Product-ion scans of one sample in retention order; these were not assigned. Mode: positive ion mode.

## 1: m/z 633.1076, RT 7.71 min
# 质荷比	相对强度
184.078	100.0
206.057	5.9
243.735	5.9
286.036	8.9
509.082	5.9
572.127	5.9
574.018	5.9
615.051	5.9

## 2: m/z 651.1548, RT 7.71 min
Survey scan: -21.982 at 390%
# 质荷比	相对强度
42.049	30.7
104.113	30.7
147.087	30.7
151.877	30.7
159.187	15.3
165.204	15.3
184.080	100.0
185.079	15.3
185.220	15.3
189.206	15.3
199.073	15.3
206.057	61.3
253.144	30.7
374.127	30.7
449.115	30.7
589.103	46.0
633.358	30.7
651.155	61.3

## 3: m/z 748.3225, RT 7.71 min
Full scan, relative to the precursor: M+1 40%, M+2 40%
# 质荷比	相对强度
126.052	28.4
166.976	14.2
184.076	42.6
185.098	42.6
204.093	70.9
228.780	28.4
366.143	42.6
384.173	56.7
528.212	100.0
534.824	28.4
545.115	28.4
546.234	56.7
556.242	28.4
650.097	28.4
650.638	28.4
651.151	28.4
730.316	28.4
731.300	42.6

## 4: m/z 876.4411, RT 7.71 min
# 质荷比	相对强度
184.080	2.3
185.100	0.8
186.045	0.8
193.915	0.8
195.806	0.8
198.106	0.8
211.980	0.8
218.223	0.8
219.856	0.8
230.287	0.8
367.155	2.3
617.667	1.6
753.374	1.6
773.973	1.6
857.960	1.6
858.454	4.7
859.410	8.4
876.438	100.0

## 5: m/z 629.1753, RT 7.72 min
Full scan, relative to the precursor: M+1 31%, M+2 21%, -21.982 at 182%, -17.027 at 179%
# 质荷比	相对强度
146.986	6.3
184.078	16.6
206.063	100.0

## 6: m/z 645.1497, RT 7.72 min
# 质荷比	相对强度
49.022	13.2
54.976	13.2
70.067	26.4
86.100	13.2
104.110	26.4
117.012	13.2
140.853	13.2
162.956	13.2
184.080	70.8
206.063	19.8
222.039	93.4
273.843	19.8
367.155	26.4
387.065	84.9
441.077	19.8
516.111	53.8
627.141	59.4
645.154	100.0

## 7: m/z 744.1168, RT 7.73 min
# 质荷比	相对强度
70.069	35.1
102.055	7.3
136.064	37.2
169.104	11.0
184.076	22.0
232.089	21.5
367.163	11.0
410.036	11.0
428.047	41.9
490.002	14.7
508.012	35.1
524.070	40.3
548.635	11.0
603.355	11.0
604.045	74.9
622.073	100.0
646.155	11.0
744.122	18.3

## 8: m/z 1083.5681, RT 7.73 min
# 质荷比	相对强度
70.069	5.2
184.078	18.7
364.148	15.4
367.152	10.4
624.255	5.2
752.341	8.7
753.352	5.2
958.016	14.4
958.512	5.2
982.553	5.2
983.557	7.0
1022.047	8.7
1022.537	50.7
1023.040	14.4
1066.056	17.7
1074.534	7.0
1075.060	100.0
1075.553	40.0

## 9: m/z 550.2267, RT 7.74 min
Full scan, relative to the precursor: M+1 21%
# 质荷比	相对强度
104.108	49.8
177.038	4.0
184.080	32.9
367.152	100.0
421.105	3.4

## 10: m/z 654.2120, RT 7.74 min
# 质荷比	相对强度
171.081	14.6
177.040	4.1
184.080	4.1
355.089	9.3
367.155	6.8
381.108	9.4
421.111	6.0
433.100	3.3
484.143	6.9
487.125	4.1
508.135	6.2
525.164	26.8
550.150	7.1
562.148	15.9
619.178	4.1
636.208	11.8
637.191	22.0
654.207	100.0

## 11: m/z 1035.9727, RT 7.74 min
# 质荷比	相对强度
57.000	2.7
182.046	2.7
184.082	7.2
186.078	2.7
218.134	2.7
262.058	5.3
367.155	5.3
397.666	2.7
429.213	2.7
442.164	2.7
482.724	2.7
525.174	4.1
534.165	2.7
541.292	2.7
572.242	2.7
654.221	9.1
971.452	4.1
1035.964	100.0

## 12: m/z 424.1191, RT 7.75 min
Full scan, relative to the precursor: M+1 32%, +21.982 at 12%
# 质荷比	相对强度
85.010	7.8
97.034	19.5
114.003	7.8
116.022	7.8
156.020	21.1
162.032	15.6
174.029	19.5
190.025	11.7
192.045	86.1
206.067	19.5
214.029	100.0
232.035	15.6
241.046	15.6
259.050	98.8
260.035	34.2
277.073	15.6
295.072	38.4
349.082	27.4

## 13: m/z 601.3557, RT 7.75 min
# 质荷比	相对强度
69.032	11.9
81.024	11.9
97.029	11.9
104.108	23.8
107.858	11.9
192.043	23.8
200.799	23.8
213.133	23.8
214.016	35.7
250.086	23.8
259.046	47.6
260.040	23.8
310.197	23.8
407.251	100.0
425.996	23.8
485.071	23.8
503.085	47.6
504.306	47.6

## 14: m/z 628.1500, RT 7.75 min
# 质荷比	相对强度
157.033	50.0
177.035	100.0
178.046	25.0
181.072	25.0
184.078	100.0
193.028	50.0
211.031	75.0
231.056	50.0
322.084	50.0
355.092	75.0
363.089	75.0
409.111	50.0
422.101	50.0
437.113	50.0
463.295	50.0
484.121	50.0
492.147	75.0
538.164	50.0

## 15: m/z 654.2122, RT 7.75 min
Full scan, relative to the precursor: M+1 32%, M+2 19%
# 质荷比	相对强度
130.052	2.3
171.085	7.9
177.044	1.8
355.087	12.6
381.110	5.0
421.099	7.7
484.127	5.7
487.119	3.5
508.148	4.4
525.157	26.4
534.155	2.9
550.146	6.3
562.144	10.1
595.170	2.3
619.181	4.9
636.204	5.5
637.187	10.7
654.214	100.0

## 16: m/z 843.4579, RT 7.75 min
# 质荷比	相对强度
70.067	14.4
171.079	3.9
179.019	3.9
184.080	7.8
306.080	1.9
310.185	1.9
355.211	3.9
367.149	5.8
525.173	7.8
534.145	5.8
562.154	3.9
577.954	3.9
630.196	3.9
654.228	20.9
739.062	3.9
777.962	3.9
778.476	3.9
843.462	100.0

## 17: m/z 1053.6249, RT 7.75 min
# 质荷比	相对强度
68.891	3.0
70.066	3.0
184.082	6.0
367.171	3.0
484.235	3.0
527.291	3.0
633.368	4.5
729.010	3.0
746.447	8.1
747.488	6.0
793.004	3.0
797.768	3.0
843.470	7.5
843.797	12.4
1026.112	7.5
1026.364	17.5
1050.593	4.5
1053.625	100.0

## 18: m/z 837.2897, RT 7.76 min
# 质荷比	相对强度
70.067	14.3
72.085	3.1
86.098	4.3
184.080	100.0
367.155	3.1
654.210	6.4
820.241	4.5
837.285	56.6

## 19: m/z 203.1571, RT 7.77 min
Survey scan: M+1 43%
# 质荷比	相对强度
46.066	8.3
70.067	100.0
71.061	43.5
86.099	4.4
88.090	12.2
104.111	3.3
116.071	15.6
118.920	3.4
158.134	8.5
162.950	9.5

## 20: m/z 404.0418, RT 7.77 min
# 质荷比	相对强度
70.065	5.7
97.029	11.7
112.052	100.0
184.080	10.4
206.061	4.3
288.060	4.3

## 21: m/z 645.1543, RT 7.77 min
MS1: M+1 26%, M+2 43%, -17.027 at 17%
# 质荷比	相对强度
70.068	4.5
86.097	4.5
104.110	6.9
130.055	4.5
145.069	4.5
179.056	4.5
184.072	6.9
209.011	6.9
231.047	14.9
297.016	6.9
387.065	100.0
441.068	22.9
498.098	11.5
516.111	79.0
570.129	21.9
582.114	6.9
627.148	30.7
645.158	92.2

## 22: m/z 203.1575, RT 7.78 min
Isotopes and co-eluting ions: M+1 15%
# 质荷比	相对强度
46.066	13.2
70.067	100.0
71.062	32.2
72.083	6.6
88.090	16.6
116.075	14.6
158.134	12.9
162.952	4.0

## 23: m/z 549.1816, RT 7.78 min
# 质荷比	相对强度
70.068	30.2
71.062	20.1
89.074	20.1
148.116	20.1
179.064	20.1
183.080	20.1
184.078	20.1
242.085	100.0
276.078	20.1
308.104	50.2
356.202	20.1
367.152	30.2
453.139	20.1
454.027	20.1
472.038	20.1
489.112	30.2
531.103	20.1
549.184	30.2

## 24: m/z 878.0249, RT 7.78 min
# 质荷比	相对强度
72.083	42.5
86.098	43.4
101.071	25.7
373.211	25.7
508.040	32.1
520.292	25.7
573.843	40.1
590.324	25.7
604.041	51.7
611.368	25.7
622.062	32.1
633.371	41.9
661.401	25.7
689.383	25.7
703.406	25.7
717.934	100.0
718.424	32.1
746.458	73.4

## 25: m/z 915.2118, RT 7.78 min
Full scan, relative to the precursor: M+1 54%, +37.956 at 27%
# 质荷比	相对强度
70.068	3.3
179.054	4.4
184.078	3.3
308.104	35.1
583.064	8.0
709.929	3.3
712.125	100.0
886.297	3.3
915.210	6.2

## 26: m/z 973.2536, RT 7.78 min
# 质荷比	相对强度
179.054	14.8
184.082	22.3
260.922	14.8
300.173	14.8
308.102	22.3
398.318	14.8
480.747	7.4
488.208	7.4
488.785	7.4
495.927	7.4
501.749	7.4
609.146	14.8
666.140	29.7
712.132	37.1
875.236	14.8
915.150	22.3
915.473	14.8
956.232	100.0

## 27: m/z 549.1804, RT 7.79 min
# 质荷比	相对强度
167.043	5.6
173.216	5.6
183.086	11.1
184.084	11.1
200.119	11.1
203.994	5.6
206.065	5.6
218.167	5.6
233.055	5.6
234.013	5.6
239.132	5.6
242.085	100.0
243.057	5.6
299.691	5.6
304.217	5.6
308.102	22.2
453.121	22.2
531.093	16.7

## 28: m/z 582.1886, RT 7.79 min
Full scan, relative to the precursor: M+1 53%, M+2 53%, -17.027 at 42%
# 质荷比	相对强度
70.062	5.8
104.110	5.8
179.054	5.8
184.076	18.8
199.075	5.8
209.060	8.6
231.049	8.6
258.065	8.6
309.082	8.6
340.090	8.6
355.089	43.8
399.160	8.6
409.105	8.6
436.118	14.4
453.139	22.2
484.127	14.4
565.160	29.9
582.195	100.0

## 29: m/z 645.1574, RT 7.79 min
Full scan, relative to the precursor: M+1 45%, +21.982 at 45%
# 质荷比	相对强度
70.066	12.4
179.054	12.4
184.084	18.6
206.069	6.2
206.867	6.2
209.021	12.4
213.098	6.2
231.051	18.6
387.062	80.5
441.077	24.9
498.101	12.4
516.114	100.0
570.129	24.9
582.189	12.4
609.039	12.4
627.025	12.4
627.151	40.2
645.151	65.1

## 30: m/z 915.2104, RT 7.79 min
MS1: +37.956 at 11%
# 质荷比	相对强度
308.104	25.1
583.071	3.7
712.125	100.0
915.223	4.5

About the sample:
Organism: Homo sapiens
Mass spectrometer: ABI Sciex 6600 TripleTOF
Sample: genotype: wild type; strain: MCF-7; material: breast cancer cells; chromatography: Reversed phase; ACQUITY UPLC BEH Amide (100 x 2.1mm,1.7um)
Study: Untargeted metabolomic profile in control and YEATS4 knockdown MCF-7 cells
Repository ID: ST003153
